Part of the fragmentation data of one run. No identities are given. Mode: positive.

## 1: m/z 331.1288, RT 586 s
m/z  intensità
275.065  999
175.040  579
231.056  414
313.243  335
149.098  97
83.113  89
227.053  73
209.176  63
181.130  62
285.232  50
101.073  42
314.302  40
303.319  37
247.182  32
312.273  32
273.284  32
275.719  29
271.159  27
191.162  26
203.224  26
295.252  25
287.243  23
245.196  23
301.100  23
289.331  22
242.999  20

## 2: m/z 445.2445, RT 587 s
m/z  intensità
429.314  999
437.750  291
428.250  157
430.083  74
438.350  49
391.057  32
227.285  26
387.248  26
199.215  21

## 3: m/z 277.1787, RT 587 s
m/z  intensità
221.117  999
277.179  901
165.054  164
193.122  57
155.106  51
149.060  31
259.169  30
165.091  25

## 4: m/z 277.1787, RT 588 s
m/z  intensità
221.103  999
259.157  208
155.095  143
165.091  88
249.187  54
149.095  39
231.255  37
233.234  34
193.094  33
219.189  31
203.107  25

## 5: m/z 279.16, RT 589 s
m/z  intensità
205.068  999
261.205  416
149.051  325
243.184  91
223.128  84
233.206  63
151.164  42
209.223  39
195.225  38
137.166  37
221.169  36
237.182  35
251.167  31
181.229  29
177.158  29
163.208  28
135.174  27
179.208  27
165.179  26
167.207  25
219.167  23
222.144  21

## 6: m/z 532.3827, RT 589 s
m/z  intensità
133.086  999
278.219  705
165.091  444
277.215  402
234.193  327
121.064  306
404.235  287
233.189  282
134.089  254
177.112  247
166.094  213
209.117  199
516.360  152
210.120  140
403.232  130
122.068  110
147.080  108
178.115  102
322.245  88
140.143  78
148.083  61
360.211  46
316.182  42
260.209  42
221.138  42
191.106  41
321.241  37
393.322  37
315.179  34
420.334  34
192.109  31
222.141  30
149.096  29
131.070  29
212.136  24
359.206  23

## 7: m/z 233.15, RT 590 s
m/z  intensità
215.170  999
149.178  662
163.148  619
177.173  576
135.087  480
205.145  379
191.130  275
175.160  161
123.145  85
137.180  73
173.172  72
189.232  58
151.196  47
159.100  42
165.141  39
119.090  29

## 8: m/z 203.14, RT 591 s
m/z  intensità
161.139  999
175.127  512
135.057  167
133.148  161
147.164  152
185.060  138
159.187  67
119.038  46
95.124  33
156.951  26

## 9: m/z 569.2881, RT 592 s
m/z  intensità
560.237  999
325.162  482
285.110  477
135.080  277
560.976  248
327.201  225
265.109  147
497.176  102
486.293  88
551.394  69
283.113  54
552.342  54
457.251  52
173.143  46
497.938  39
509.364  29
487.350  25
159.122  25
475.271  22

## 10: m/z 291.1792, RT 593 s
m/z  intensità
235.097  999
273.160  763
151.050  367
179.137  311
169.108  239
221.218  178
149.197  91
245.254  76
123.073  68
133.025  65
207.158  61
249.248  59
233.194  55
89.041  54
229.202  52
203.196  47
165.154  40
263.263  39
191.152  36
217.135  33
205.137  32
177.043  29
231.099  25
247.227  24
274.234  23
127.115  21

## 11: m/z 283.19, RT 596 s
m/z  intensità
265.199  999
233.160  327
247.184  240
251.162  220
237.173  206
223.157  173
195.107  153
209.141  130
205.163  120
227.093  93
157.080  84
191.132  73
181.117  56
123.130  48
177.103  46
163.130  42
151.193  40
137.131  38
149.111  35
97.121  30
135.070  28
155.086  27
225.185  26
199.174  25
141.123  23
241.279  23
167.134  22
207.192  22
183.205  21
165.199  21

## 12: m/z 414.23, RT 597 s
m/z  intensità
397.254  999
396.274  588
369.232  381
351.238  297
379.331  184
356.320  106
353.421  88
405.941  85
378.275  81
354.323  80
358.326  79
311.016  68
309.361  65
314.229  55
291.246  54
355.232  50
339.273  48
313.173  47
330.121  47
297.233  46
340.358  46
195.173  46
382.308  46
370.226  46
320.992  45
326.239  45
253.159  44
223.175  42
255.215  41
383.237  40
333.208  38
341.313  38
325.322  38
155.195  37
342.353  36
267.209  36

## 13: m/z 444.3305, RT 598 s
m/z  intensità
315.179  999
133.085  524
165.091  501
121.064  341
277.215  317
209.117  230
233.189  178
177.112  109
427.304  102
227.127  77
271.153  68
147.080  57
321.242  27

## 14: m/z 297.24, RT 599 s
m/z  intensità
279.231  999
140.143  262
99.091  256
109.101  201
297.241  181
251.236  163
261.221  156
233.226  148
123.117  136
149.132  130
175.075  87
243.210  71
165.163  68
203.179  67
151.148  65
137.096  64
139.112  64
155.154  57
95.085  57
137.132  55
155.107  52
135.117  46
163.148  43
121.101  40
221.190  39
111.116  35
195.137  33
209.153  30
125.096  30
280.233  29
111.080  27
193.158  26
119.086  26
177.128  25
167.143  24
151.111  23

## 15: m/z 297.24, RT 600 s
m/z  intensità
279.241  999
251.219  114
233.233  109
261.238  96
99.112  92
140.131  74
155.129  63
165.185  46
280.218  34
109.103  31
175.096  28
243.195  24
123.103  24
241.258  23

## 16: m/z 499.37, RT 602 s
m/z  intensità
302.218  999
116.108  620
482.334  502
481.471  439
184.120  364
316.275  311
490.914  256
399.242  255
424.432  211
198.228  208
441.230  194
439.509  118
425.463  80
438.859  80
467.413  78
367.144  74
123.055  72
443.228  68
411.399  66
359.253  62
357.246  52
413.261  47
102.123  47
469.354  46
398.263  46
454.341  44
383.280  43
142.132  41
397.216  40
394.400  40
323.145  39
364.067  39
295.215  38
436.290  36
325.277  35
197.199  35

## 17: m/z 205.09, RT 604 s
m/z  intensità
149.102  999
135.080  845
121.104  226
109.093  174
95.104  150
123.126  108
111.123  56
161.182  40
137.104  22

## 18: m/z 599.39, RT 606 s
m/z  intensità
499.322  999
216.137  901
298.222  720
184.155  585
467.442  423
302.218  350
385.299  189
460.460  144
459.385  100
582.432  71
159.061  69
581.386  44
202.178  42
416.364  38
242.149  38
500.402  29
541.530  26
367.297  24
468.343  22
523.503  22

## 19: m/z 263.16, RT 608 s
m/z  intensità
245.217  999
149.103  239
217.173  202
141.116  201
207.122  109
123.103  88
189.219  68
233.169  67
221.243  61
135.121  56
151.072  56
179.172  53
177.207  50
175.132  48
235.205  48
203.158  47
163.127  40
227.217  39
109.118  37
193.204  35
187.194  34
219.176  32
137.125  31
191.242  28
85.096  25
139.184  22
121.110  22
231.239  21

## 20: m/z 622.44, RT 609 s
m/z  intensità
133.086  999
278.219  493
277.216  469
279.222  341
134.089  317
177.112  310
605.415  268
165.091  250
227.200  225
233.189  195
234.193  192
178.115  152
166.094  141
493.289  139
121.064  126
622.444  118
209.117  110
322.245  100
135.090  98
235.196  95
566.213  91
147.080  91
131.070  88
323.249  70
210.120  66
122.068  54
260.210  53
179.117  52
221.139  48
492.285  48
321.243  47
191.107  46
167.098  41
148.084  36
192.110  35
222.142  34

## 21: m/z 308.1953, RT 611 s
m/z  intensità
308.196  999
207.112  557
224.139  340
290.186  39
102.091  31
291.170  26
225.123  20

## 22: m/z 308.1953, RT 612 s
m/z  intensità
207.104  999
224.167  492
291.189  146
225.122  103
290.242  79

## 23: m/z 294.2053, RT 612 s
m/z  intensità
277.156  999
221.092  881
238.271  21

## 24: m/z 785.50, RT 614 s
m/z  intensità
227.200  999
133.085  179
139.072  121
741.196  61
137.059  51
520.271  50
361.247  47
474.247  44
521.895  43
122.053  43
502.688  42
109.030  37
521.844  36

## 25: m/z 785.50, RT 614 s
m/z  intensità
393.266  999
768.696  921
777.177  782
392.257  712
755.326  637
394.252  635
725.474  406
227.176  322
767.690  231
375.249  154
376.362  92
723.942  63
374.280  51
756.090  50
732.858  46
523.110  41
750.632  39
308.228  39
747.083  37
753.564  32
610.748  30
673.470  29
727.488  27
309.250  27
228.236  26
746.098  26
749.434  25
733.651  24
711.644  24
769.671  21
680.083  21
658.418  20
401.086  20

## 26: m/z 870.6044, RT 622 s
m/z  intensità
685.758  999
853.671  292
852.603  162
496.099  156
783.849  154
840.781  103
765.193  95
685.112  95
837.407  81
786.663  75
770.723  74
423.360  74
585.294  68
514.197  67
216.195  66
841.595  65
791.659  60
773.000  57
769.733  52
626.568  50
340.112  47
479.560  46
682.755  46
710.370  46
453.355  45
834.501  45
693.736  44
814.416  44
731.575  42
455.256  42
323.309  41
581.422  41
854.358  40
471.373  40
298.332  39
559.461  39

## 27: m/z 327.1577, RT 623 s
m/z  intensità
309.147  999
205.085  518
281.116  53
149.059  42
177.054  30
327.158  27

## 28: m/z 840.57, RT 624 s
m/z  intensità
133.086  999
277.215  833
233.189  481
177.112  327
165.091  171
131.070  144
147.080  138
121.064  131
175.096  107
321.241  102
259.205  101
209.117  72
840.565  71
191.106  69
303.231  55
655.563  54
211.133  53
149.096  50
221.137  49
275.236  45
207.997  43
193.122  40
167.106  36
117.091  34
235.132  34
163.112  33
823.544  28
231.174  24
255.158  23
265.164  22
275.201  21
247.206  21
219.122  20

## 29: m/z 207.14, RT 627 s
m/z  intensità
189.099  999
137.149  564
151.108  508
57.030  374
109.082  310
149.164  272
165.060  230
179.123  201
163.161  184
95.079  164
119.132  130
147.170  112
111.153  110
135.121  100
161.149  95
124.074  75
121.146  71
81.064  53
107.132  37
189.912  20

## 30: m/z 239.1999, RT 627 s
m/z  intensità
239.200  999
123.116  415
109.101  402
221.190  340
137.132  290
113.059  278
95.085  241
123.080  220
193.195  205
137.096  185
165.127  177
151.111  170
121.101  150
203.179  140
155.107  135
163.148  120
181.158  119
179.142  112
183.137  111
151.148  96
211.111  94
109.064  93
97.100  93
127.074  84
139.111  78
111.080  74
141.090  73
135.116  71
119.085  66
161.132  65
107.085  63
211.075  62
169.122  61
221.153  58
133.101  57
197.189  55

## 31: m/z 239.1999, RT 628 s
m/z  intensità
221.156  999
193.235  308
203.187  190
165.148  120
123.118  115
183.160  110
181.155  103
137.101  102
155.137  101
169.141  64
163.141  58
151.110  56
179.151  55
127.084  47
197.222  46
141.160  46
133.129  40
221.905  39
85.122  38
125.108  35
139.164  34
195.209  29
149.158  28
97.117  27
161.209  26
135.158  23
99.072  23
207.241  22
177.226  21

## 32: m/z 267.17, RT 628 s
m/z  intensità
211.062  999
249.167  285
155.015  214
231.193  115
98.999  91
209.209  90
235.034  61
225.150  30
207.127  26
221.235  21
151.144  20

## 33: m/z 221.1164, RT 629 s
m/z  intensità
221.117  999
165.054  170
193.122  156
137.059  71
179.106  24
175.111  22
151.111  21
125.059  14
151.075  12
165.091  11
147.080  8
203.142  7
133.101  7
163.075  5
135.080  5

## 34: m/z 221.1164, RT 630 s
m/z  intensità
165.043  999
193.143  387
203.117  203
163.128  58
179.191  46
175.114  44
150.980  28
165.878  28
149.134  26

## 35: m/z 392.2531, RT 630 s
m/z  intensità
308.196  999
374.243  402
392.253  196
207.112  58
307.184  30
224.139  29

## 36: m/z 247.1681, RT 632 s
m/z  intensità
247.169  999
177.091  340
191.106  213
229.158  157
149.060  86
201.127  62
163.112  59
203.143  44
135.080  42
149.096  42
163.075  41
125.096  38
173.096  35
175.112  29
187.111  24
219.138  22
159.080  18
189.127  18
107.085  14
151.075  13
200.119  12
177.126  11
205.122  10
161.096  9
147.080  7
107.049  7

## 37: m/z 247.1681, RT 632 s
m/z  intensità
229.234  999
191.154  932
177.131  678
149.136  151
163.171  129
107.112  112
125.124  103
203.137  102
219.249  97
189.151  82
201.181  79
205.204  67
151.122  61
135.137  54
175.151  47
187.148  38
89.088  26
123.127  24
173.155  21

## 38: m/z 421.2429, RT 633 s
m/z  intensità
376.259  999
291.193  456
375.251  195
235.118  44
236.126  42
253.129  28
281.244  27
337.186  25

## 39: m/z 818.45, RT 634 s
m/z  intensità
201.112  999
401.216  461
183.101  326
129.054  274
111.044  222
329.159  202
255.159  197
383.206  117
311.148  93
601.320  83
529.263  61
101.059  60
511.253  50
147.065  44
801.423  31
583.310  28
455.264  24
273.169  24
293.138  22

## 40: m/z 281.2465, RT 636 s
m/z  intensità
263.197  999
245.190  318
123.087  132
223.181  125
207.151  89
221.275  74
225.085  72
235.164  66
151.128  47
197.125  46
179.142  45
145.124  44
264.165  39
149.152  38
139.071  37
165.135  36
109.110  35
239.247  34
211.211  33
193.189  32
155.118  32
141.158  30
169.134  30
137.084  28
195.144  28
153.100  27
249.202  25
203.238  24
253.199  24
127.105  24
181.173  24
161.093  23
125.011  22
183.137  22

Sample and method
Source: Homo sapiens
Mass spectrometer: LTQ Orbitrap Velos
Study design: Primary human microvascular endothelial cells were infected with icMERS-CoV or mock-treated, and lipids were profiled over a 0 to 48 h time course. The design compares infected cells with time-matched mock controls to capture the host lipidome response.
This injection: treatment: icMERS-CoV infection; material: primary human microvascular endothelial cells; time: 48 h; extract: MPLEx chloroform phase (lipids); method: lipidomics, positive mode, HSS T3 column, LTQ Orbitrap Velos
Study: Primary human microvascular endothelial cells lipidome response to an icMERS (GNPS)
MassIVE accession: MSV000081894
